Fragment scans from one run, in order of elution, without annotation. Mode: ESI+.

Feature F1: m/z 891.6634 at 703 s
large [> 25 %]: m/z 135.042, 167.186, 227.010, 227.144, 227.179, 229.199, 231.140, 363.014, 431.018, 470.036, 471.416, 523.453, 550.403, 887.795, 888.805, 888.824, 889.752, 889.912

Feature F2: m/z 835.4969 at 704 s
large [> 25 %]: m/z 173.166
small [≤ 25 %]: m/z 159.042, 165.209, 174.170, 174.213, 176.228, 227.067, 274.287, 363.106, 363.154, 567.172, 635.194, 686.791, 703.219, 765.983, 771.882, 832.968, 835.501

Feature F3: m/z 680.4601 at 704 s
large [> 25 %]: m/z 495.516, 496.522, 551.608, 663.790, 664.791
small [≤ 25 %]: m/z 363.358, 383.335, 439.427, 440.432, 497.519, 552.611, 553.610, 607.693, 608.698, 649.473, 665.793, 666.784, 677.756

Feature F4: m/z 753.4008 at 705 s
large [> 25 %]: m/z 685.782, 686.787
small [≤ 25 %]: m/z 94.114, 159.042, 227.065, 244.072, 266.097, 361.309, 419.460, 419.954, 424.490, 683.781, 687.791, 688.793, 703.802, 721.792, 750.940, 751.830

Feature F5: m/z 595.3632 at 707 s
large [> 25 %]: m/z 98.084, 173.164, 509.518, 525.554, 526.546, 593.626, 593.720
small [≤ 25 %]: m/z 243.234, 244.066, 323.218, 325.060, 391.052, 469.474, 510.525, 528.551, 540.878, 543.497, 547.575

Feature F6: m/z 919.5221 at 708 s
large [> 25 %]: m/z 257.227, 261.257
small [≤ 25 %]: m/z 159.038, 258.229, 259.207, 259.243, 504.498, 521.525, 531.508, 537.493, 565.518, 566.525, 593.601, 594.568, 613.538, 641.582, 645.583, 788.230

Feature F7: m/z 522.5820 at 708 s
large [> 25 %]: m/z 306.371, 321.022, 464.752, 489.087, 489.561, 519.818, 520.579, 520.840
small [≤ 25 %]: m/z 317.133, 355.429, 387.378, 438.452, 453.412, 486.037, 490.554, 505.942, 519.539, 519.604

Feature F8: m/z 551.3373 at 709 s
large [> 25 %]: m/z 144.149, 153.076, 155.150, 177.201, 198.078, 217.215, 287.293, 387.312, 463.462, 477.508, 478.021, 481.499, 483.464, 509.611, 520.067, 549.598, 549.749, 549.805

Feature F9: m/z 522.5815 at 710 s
large [> 25 %]: m/z 320.949, 519.692, 520.461, 520.709
small [≤ 25 %]: m/z 123.128, 194.250, 227.010, 284.001, 365.222, 437.341, 444.996, 453.297, 457.423, 478.689, 485.921, 504.436, 519.629, 520.752

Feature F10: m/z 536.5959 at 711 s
large [> 25 %]: m/z 130.023, 156.140, 194.209, 215.140, 227.011, 265.194, 266.024, 329.329, 363.017, 405.079, 405.356, 450.336, 463.405, 469.911, 493.685, 507.408, 534.521, 534.715

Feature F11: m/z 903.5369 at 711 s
large [> 25 %]: m/z 227.010, 431.030, 537.384, 538.394, 565.388, 566.393, 607.413, 625.426, 626.427, 901.820
small [≤ 25 %]: m/z 503.366, 521.386, 539.394, 591.411, 608.416, 635.040, 771.049, 885.781

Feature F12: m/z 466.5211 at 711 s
large [> 25 %]: m/z 123.150, 159.005, 160.008, 185.160, 222.037, 227.016, 250.947, 350.023, 383.267, 393.399, 408.777, 419.022, 436.899, 461.483, 463.408, 463.897, 464.405, 464.441

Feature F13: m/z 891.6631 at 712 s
large [> 25 %]: m/z 216.983, 227.010, 431.033, 494.678, 495.691, 505.527, 523.457, 524.456, 609.592, 887.807, 888.829, 889.816, 889.888
small [≤ 25 %]: m/z 228.015, 300.002, 301.266, 321.319, 888.900

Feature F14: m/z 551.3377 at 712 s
large [> 25 %]: m/z 109.130, 122.131, 151.173, 156.112, 209.208, 216.973, 227.012, 266.032, 280.337, 426.330, 465.350, 481.386, 483.656, 548.630, 548.717, 549.444, 549.478, 549.641

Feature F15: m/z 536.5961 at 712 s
large [> 25 %]: m/z 130.019, 227.020, 274.202, 298.752, 301.041, 328.238, 337.078, 409.300, 409.937, 431.400, 455.435, 468.935, 469.448, 471.931, 491.544, 510.462, 533.497, 534.742

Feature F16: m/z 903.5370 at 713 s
large [> 25 %]: m/z 227.067, 503.494, 521.516, 537.517, 538.528, 539.530, 565.527, 566.529, 581.562, 607.555, 625.578, 626.580, 902.032
small [≤ 25 %]: m/z 363.114, 591.550, 627.576, 635.195, 885.992

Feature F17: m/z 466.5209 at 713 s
large [> 25 %]: m/z 149.100, 156.170, 159.047, 187.144, 204.196, 209.149, 227.066, 271.116, 275.288, 277.930, 280.148, 313.347, 329.321, 349.032, 460.907, 463.515, 464.534, 465.006

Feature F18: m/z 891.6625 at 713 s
large [> 25 %]: m/z 159.200, 227.064, 239.218, 257.234, 266.098, 331.387, 382.356, 431.133, 523.585, 523.636, 585.766, 594.660, 609.732, 610.742, 622.622, 889.022, 889.067, 890.009

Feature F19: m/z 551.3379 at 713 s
large [> 25 %]: m/z 175.090, 219.200, 223.173, 227.070, 281.145, 301.363, 413.477, 459.318, 476.755, 478.774, 481.499, 503.488, 506.783, 513.672, 548.768, 549.574, 549.704, 549.781

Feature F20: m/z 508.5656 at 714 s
large [> 25 %]: m/z 193.145, 207.150, 215.207, 227.064, 231.286, 254.264, 273.109, 375.119, 437.442, 441.517, 442.526, 469.562, 471.342, 505.417, 505.797, 506.469, 506.577, 506.797

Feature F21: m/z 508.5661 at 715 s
large [> 25 %]: m/z 239.217, 321.035, 373.361, 438.457, 440.501, 441.517, 469.560, 505.463, 505.569, 505.612, 505.793, 506.804
small [≤ 25 %]: m/z 217.037, 269.164, 391.366, 420.495, 425.408, 442.542

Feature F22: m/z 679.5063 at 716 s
large [> 25 %]: m/z 135.070, 166.166, 261.245, 389.129, 475.180, 477.174, 477.239, 610.242, 613.646, 637.723, 639.888, 663.771, 676.756, 676.806, 676.850, 677.719, 677.784, 677.848

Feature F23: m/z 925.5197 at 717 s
large [> 25 %]: m/z 217.215, 227.065, 431.133, 494.816, 495.817, 515.502, 521.518, 522.518, 537.501, 541.530, 559.510, 571.516, 645.583, 647.578, 649.553, 799.953, 800.958, 923.906

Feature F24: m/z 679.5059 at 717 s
large [> 25 %]: m/z 108.028, 116.109, 184.986, 227.064, 231.247, 339.137, 363.117, 387.319, 444.453, 452.463, 610.817, 613.642, 637.726, 638.191, 638.873, 660.993, 677.116, 677.781

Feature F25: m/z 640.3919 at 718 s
large [> 25 %]: m/z 136.179, 271.211, 295.076, 299.345, 371.343, 386.431, 393.416, 437.443, 472.302, 520.841, 554.110, 569.599, 621.620, 637.669, 637.728, 637.896, 638.678, 638.800

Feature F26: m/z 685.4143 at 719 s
large [> 25 %]: m/z 683.777
small [≤ 25 %]: m/z 123.159, 159.041, 185.181, 227.064, 271.226, 324.719, 363.112, 413.464, 457.515, 464.531, 479.434, 518.581, 548.111, 597.209, 598.182, 682.808, 683.877

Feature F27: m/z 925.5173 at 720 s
large [> 25 %]: m/z 227.010, 494.694, 495.706, 508.704, 515.366, 516.374, 521.384, 525.357, 537.360, 571.374, 589.382, 603.408, 613.388, 645.425, 652.042, 799.748, 800.753, 923.784

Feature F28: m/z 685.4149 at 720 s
large [> 25 %]: m/z 683.606
small [≤ 25 %]: m/z 177.990, 183.144, 213.158, 227.011, 232.186, 257.163, 305.260, 369.048, 379.378, 547.473, 568.978, 617.599, 618.624, 668.677, 682.554, 683.068, 683.742

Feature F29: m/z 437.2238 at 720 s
large [> 25 %]: m/z 108.111, 116.080, 198.022, 233.036, 252.951, 266.033, 299.057, 305.232, 352.187, 367.218, 367.321, 369.094, 374.359, 389.446, 400.367, 434.394, 435.379, 435.525

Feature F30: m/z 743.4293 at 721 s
large [> 25 %]: m/z 487.370, 515.371, 516.374, 533.379, 534.385, 741.629, 741.767, 741.821
small [≤ 25 %]: m/z 109.129, 135.040, 213.175, 227.014, 269.035, 402.067, 423.349, 456.486, 466.653, 515.326

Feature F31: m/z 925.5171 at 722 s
large [> 25 %]: m/z 227.007, 494.684, 515.370, 521.378, 544.362, 559.372, 567.029, 571.369, 572.376, 573.388, 588.378, 589.382, 604.394, 799.741, 800.750, 821.729, 923.783, 923.924

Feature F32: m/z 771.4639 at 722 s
large [> 25 %]: m/z 227.006, 431.020, 499.028, 515.369, 567.030, 769.649
small [≤ 25 %]: m/z 108.104, 133.020, 159.002, 169.137, 198.028, 363.012, 516.373, 518.370, 635.030, 636.038, 707.681, 769.815

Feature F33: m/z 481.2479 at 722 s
large [> 25 %]: m/z 359.231, 441.406, 450.456
small [≤ 25 %]: m/z 227.015, 235.221, 275.234, 311.304, 312.003, 354.149, 364.969, 366.980, 407.292, 411.218, 411.363, 415.357, 441.085, 463.373, 479.469

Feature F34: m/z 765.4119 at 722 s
large [> 25 %]: m/z 515.371, 516.378, 537.358
small [≤ 25 %]: m/z 227.009, 229.011, 244.005, 266.025, 301.241, 311.339, 363.015, 431.018, 487.364, 488.370, 499.020, 509.360, 517.379, 533.387, 538.355

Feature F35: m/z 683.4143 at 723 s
large [> 25 %]: m/z 198.019, 227.011, 257.162, 257.210, 278.032, 297.350, 311.364, 315.052, 315.194, 363.014, 465.025, 481.242, 511.351, 578.606, 583.351, 680.629, 681.152, 681.594

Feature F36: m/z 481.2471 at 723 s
large [> 25 %]: m/z 113.020, 254.304, 315.233, 316.226, 333.299, 359.224, 392.309, 411.211, 419.323, 441.405, 442.408, 443.407, 443.920, 478.391, 478.426, 478.900, 479.391, 479.666

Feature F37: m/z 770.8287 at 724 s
large [> 25 %]: m/z 108.105, 159.002, 227.008, 363.019, 431.017, 487.368, 499.027, 515.369, 516.380, 533.379, 567.028
small [≤ 25 %]: m/z 135.034, 175.088, 382.414, 534.383, 538.359, 538.409, 767.665

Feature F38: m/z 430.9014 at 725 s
large [> 25 %]: m/z 227.009
small [≤ 25 %]: m/z 89.084, 90.999, 157.026, 159.004, 177.160, 184.945, 189.104, 214.176, 228.013, 311.383, 320.946, 363.020, 381.273, 411.322, 415.354, 429.275, 429.395

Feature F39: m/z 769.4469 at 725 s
large [> 25 %]: m/z 227.008, 487.375, 499.028, 515.371, 516.376
small [≤ 25 %]: m/z 159.005, 363.015, 431.025, 489.375, 517.390, 533.386, 534.400, 537.368, 538.355, 567.022, 635.038, 765.740, 766.713

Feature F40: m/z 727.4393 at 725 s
large [> 25 %]: m/z 227.007, 227.182, 243.280, 266.022, 307.305, 335.273, 347.304, 361.357, 434.350, 463.248, 501.420, 551.332, 664.625, 685.604, 686.612, 724.581, 725.153, 725.601

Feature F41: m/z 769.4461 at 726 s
large [> 25 %]: m/z 227.007, 487.371, 499.028, 515.373, 516.378, 532.376, 533.386
small [≤ 25 %]: m/z 159.005, 363.022, 431.022, 473.318, 474.366, 488.374, 517.376, 524.969, 534.390, 567.029, 767.901

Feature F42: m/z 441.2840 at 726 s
large [> 25 %]: m/z 98.117, 121.093, 135.148, 186.945, 245.115, 245.168, 275.190, 329.156, 371.020, 371.319, 395.357, 399.309, 438.346, 439.350

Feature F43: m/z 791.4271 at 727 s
large [> 25 %]: m/z 487.368, 515.374, 516.375, 537.360, 538.362
small [≤ 25 %]: m/z 130.022, 227.011, 448.015, 509.363, 510.354, 516.029, 517.380, 539.367, 787.835, 788.710, 788.764, 789.639, 789.764

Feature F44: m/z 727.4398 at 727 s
large [> 25 %]: m/z 291.189, 506.003, 685.609, 686.609, 687.607
small [≤ 25 %]: m/z 122.122, 151.165, 215.106, 227.003, 320.938, 420.328, 501.544, 516.018, 545.533, 614.231, 642.605, 708.791, 720.037

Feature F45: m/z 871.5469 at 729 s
large [> 25 %]: m/z 533.254, 592.267, 593.276, 594.274, 869.646
small [≤ 25 %]: m/z 226.952, 243.945, 305.176, 307.188, 459.216, 466.532, 531.240, 534.257, 566.889, 585.446, 595.276, 604.470, 613.413

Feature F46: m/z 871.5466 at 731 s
large [> 25 %]: m/z 533.388, 592.413, 593.423, 594.426, 869.866
small [≤ 25 %]: m/z 227.008, 305.245, 441.405, 455.425, 460.334, 466.658, 468.661, 534.393, 535.401, 567.029, 585.594, 595.426, 603.612

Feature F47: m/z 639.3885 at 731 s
large [> 25 %]: m/z 89.007, 183.063, 200.158, 207.159, 261.133, 283.212, 283.332, 364.014, 372.256, 441.402, 487.430, 538.051, 569.453, 571.969, 596.671, 636.694, 637.508, 637.571

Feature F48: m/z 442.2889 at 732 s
large [> 25 %]: m/z 180.115, 186.834, 189.066, 189.101, 276.188, 291.230, 304.232, 315.188, 373.247, 385.388, 391.287, 399.329, 403.380, 410.358, 411.298, 439.310, 439.455, 440.374

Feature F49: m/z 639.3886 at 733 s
large [> 25 %]: m/z 130.017, 168.998, 173.119, 244.002, 258.278, 260.310, 269.929, 303.215, 311.382, 364.021, 397.302, 450.370, 480.075, 493.681, 498.362, 569.463, 637.493, 637.570

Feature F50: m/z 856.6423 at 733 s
large [> 25 %]: m/z 109.096, 123.136, 151.150, 227.011, 376.426, 441.413, 442.418, 512.394, 642.640, 718.990, 753.751, 755.746, 767.771, 853.779, 853.829, 853.991, 854.826, 854.908

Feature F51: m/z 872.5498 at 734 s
large [> 25 %]: m/z 533.382, 592.410, 593.418, 594.419, 869.854, 870.857
small [≤ 25 %]: m/z 227.006, 441.405, 459.326, 519.360, 534.385, 535.383, 559.400, 567.026, 595.420, 868.851, 869.919, 870.778

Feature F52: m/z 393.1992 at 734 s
large [> 25 %]: m/z 121.017, 149.059, 156.177, 159.001, 167.077, 224.145, 236.030, 243.998, 257.026, 257.988, 280.332, 302.045, 351.754, 390.353, 391.289, 391.351, 391.413

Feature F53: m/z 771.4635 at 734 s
large [> 25 %]: m/z 227.006, 499.021, 769.647
small [≤ 25 %]: m/z 123.146, 159.002, 263.235, 266.024, 274.220, 302.796, 363.014, 431.017, 527.068, 567.029, 635.033, 649.570, 769.780, 769.825, 769.902

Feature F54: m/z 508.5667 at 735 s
large [> 25 %]: m/z 143.185, 292.046, 305.121, 320.183, 370.244, 388.846, 421.435, 437.448, 438.453, 441.509, 464.744, 469.552, 478.370, 505.565, 505.785, 506.536, 506.770, 506.874

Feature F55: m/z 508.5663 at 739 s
large [> 25 %]: m/z 172.201, 199.192, 219.194, 242.295, 244.062, 328.379, 433.964, 437.454, 441.508, 457.664, 463.345, 476.037, 476.532, 493.003, 505.541, 505.598, 506.801, 506.839

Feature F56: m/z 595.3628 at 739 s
large [> 25 %]: m/z 91.019, 159.041, 183.193, 304.290, 341.314, 363.095, 365.364, 390.050, 415.455, 454.675, 465.743, 519.226, 525.543, 526.545, 527.551, 530.573, 593.736, 593.796

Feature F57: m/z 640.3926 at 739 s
large [> 25 %]: m/z 121.159, 122.154, 175.209, 186.177, 225.260, 227.060, 232.211, 295.079, 363.118, 386.457, 393.419, 522.825, 566.590, 569.587, 570.598, 597.852, 635.105, 637.738

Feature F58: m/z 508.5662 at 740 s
large [> 25 %]: m/z 122.156, 167.183, 227.065, 232.172, 232.245, 266.091, 271.303, 323.349, 346.271, 371.343, 381.377, 437.447, 438.455, 441.513, 470.071, 505.532, 505.697, 505.792

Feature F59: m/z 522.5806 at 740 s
large [> 25 %]: m/z 520.833
small [≤ 25 %]: m/z 122.162, 123.163, 184.983, 214.117, 273.037, 305.121, 305.311, 385.386, 389.049, 455.548, 471.505, 478.377, 478.773, 480.482, 490.522, 506.781, 519.793

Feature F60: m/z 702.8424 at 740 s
large [> 25 %]: m/z 159.040, 227.062, 363.108, 431.124, 499.148
small [≤ 25 %]: m/z 265.265, 394.925, 432.127, 453.453, 499.184, 557.125, 567.161, 576.785, 699.827, 699.925, 700.091, 700.855, 702.835

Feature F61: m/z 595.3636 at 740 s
large [> 25 %]: m/z 159.037, 171.146, 217.212, 227.064, 295.088, 363.097, 366.414, 457.069, 511.465, 520.839, 525.546, 526.553, 554.651, 554.717, 592.641, 592.932, 593.168, 593.810

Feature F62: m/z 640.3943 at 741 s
large [> 25 %]: m/z 122.154, 182.969, 201.048, 215.079, 246.231, 301.356, 379.081, 402.130, 436.281, 467.567, 569.599, 571.598, 582.897, 616.096, 637.722, 638.405, 638.730, 638.793

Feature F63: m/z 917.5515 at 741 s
large [> 25 %]: m/z 466.761, 467.768, 503.488, 565.521, 579.541, 580.547, 607.548, 608.556, 639.592, 640.597, 643.563, 885.989, 886.986
small [≤ 25 %]: m/z 518.482, 564.538, 609.556, 799.940, 887.983

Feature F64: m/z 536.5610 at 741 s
large [> 25 %]: m/z 133.053, 135.065, 159.042, 204.040, 235.202, 246.224, 266.095, 280.285, 337.105, 402.140, 449.430, 488.047, 491.187, 492.789, 517.503, 520.832, 533.620, 534.635

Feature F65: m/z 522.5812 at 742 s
large [> 25 %]: m/z 321.023, 519.821, 520.833
small [≤ 25 %]: m/z 188.197, 243.235, 257.208, 325.349, 331.018, 371.419, 437.421, 448.502, 451.446, 453.381, 454.993, 455.447, 459.454, 461.662, 520.592

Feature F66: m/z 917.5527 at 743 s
large [> 25 %]: m/z 466.759, 467.763, 503.490, 579.539, 580.547, 607.551, 639.591, 885.987
small [≤ 25 %]: m/z 227.060, 519.493, 521.505, 565.519, 566.522, 606.544, 608.559, 640.588, 641.614, 886.988

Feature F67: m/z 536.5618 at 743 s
large [> 25 %]: m/z 108.134, 130.050, 211.216, 227.065, 231.253, 247.247, 266.089, 296.359, 334.106, 337.104, 340.306, 402.136, 410.406, 450.439, 454.997, 479.143, 482.797, 533.590

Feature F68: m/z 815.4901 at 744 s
large [> 25 %]: m/z 122.154, 227.063, 271.108, 365.326, 431.130, 451.304, 466.763, 528.628, 537.491, 567.164, 567.322, 584.171, 611.098, 635.183, 653.214, 793.033, 811.859, 812.026

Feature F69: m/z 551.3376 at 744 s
large [> 25 %]: m/z 287.298, 464.753, 465.749, 481.500, 508.795, 549.678
small [≤ 25 %]: m/z 182.905, 283.250, 305.282, 397.319, 440.413, 482.495, 490.092, 504.684, 507.510, 509.802, 534.829, 548.858

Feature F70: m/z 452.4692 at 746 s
large [> 25 %]: m/z 159.041, 176.002, 181.209, 184.980, 219.031, 227.070, 273.161, 273.260, 385.374, 393.400, 405.377, 407.178, 413.382, 413.496, 420.456, 441.414

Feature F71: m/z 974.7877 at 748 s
large [> 25 %]: m/z 227.063, 466.769, 467.772
small [≤ 25 %]: m/z 316.296, 363.110, 431.131, 433.138, 441.506, 468.776, 499.145, 522.864, 693.628, 703.211, 704.224, 771.236, 839.256, 907.278, 942.285

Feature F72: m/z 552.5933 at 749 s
large [> 25 %]: m/z 508.800, 509.803, 550.904
small [≤ 25 %]: m/z 130.054, 155.146, 236.180, 244.068, 271.283, 272.038, 283.319, 415.456, 439.435, 442.516, 481.510, 499.478, 510.801, 521.834, 549.636

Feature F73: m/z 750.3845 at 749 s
large [> 25 %]: m/z 709.734, 710.738, 711.737
small [≤ 25 %]: m/z 130.056, 227.065, 287.294, 339.173, 466.762, 479.667, 680.777, 684.290, 684.768, 693.686, 712.737, 713.747, 747.222, 748.093, 748.212

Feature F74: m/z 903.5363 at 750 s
large [> 25 %]: m/z 227.066, 363.109, 499.156, 503.497, 537.516, 538.528, 565.526, 607.558, 625.578, 626.583, 635.194, 703.216, 771.236, 902.010
small [≤ 25 %]: m/z 431.130, 466.763, 566.535, 567.171

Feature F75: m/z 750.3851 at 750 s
large [> 25 %]: m/z 709.735, 710.737, 711.734, 712.738
small [≤ 25 %]: m/z 130.052, 159.048, 227.064, 271.126, 363.111, 466.765, 521.484, 653.644, 693.697, 695.691, 709.835, 713.747, 747.217, 748.222

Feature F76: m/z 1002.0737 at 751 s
large [> 25 %]: m/z 227.066, 466.768, 467.772, 494.811
small [≤ 25 %]: m/z 159.041, 201.059, 235.266, 295.105, 355.069, 374.853, 431.132, 442.537, 461.176, 468.751, 495.825, 496.817, 567.164, 703.205

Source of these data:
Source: Cyanobacteria
Instrument: maXis
Preparation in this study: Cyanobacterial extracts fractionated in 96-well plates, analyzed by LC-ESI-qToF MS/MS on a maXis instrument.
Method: LC-ESI-qToF MS/MS, maXis
Study: Cyanobacteria
Repository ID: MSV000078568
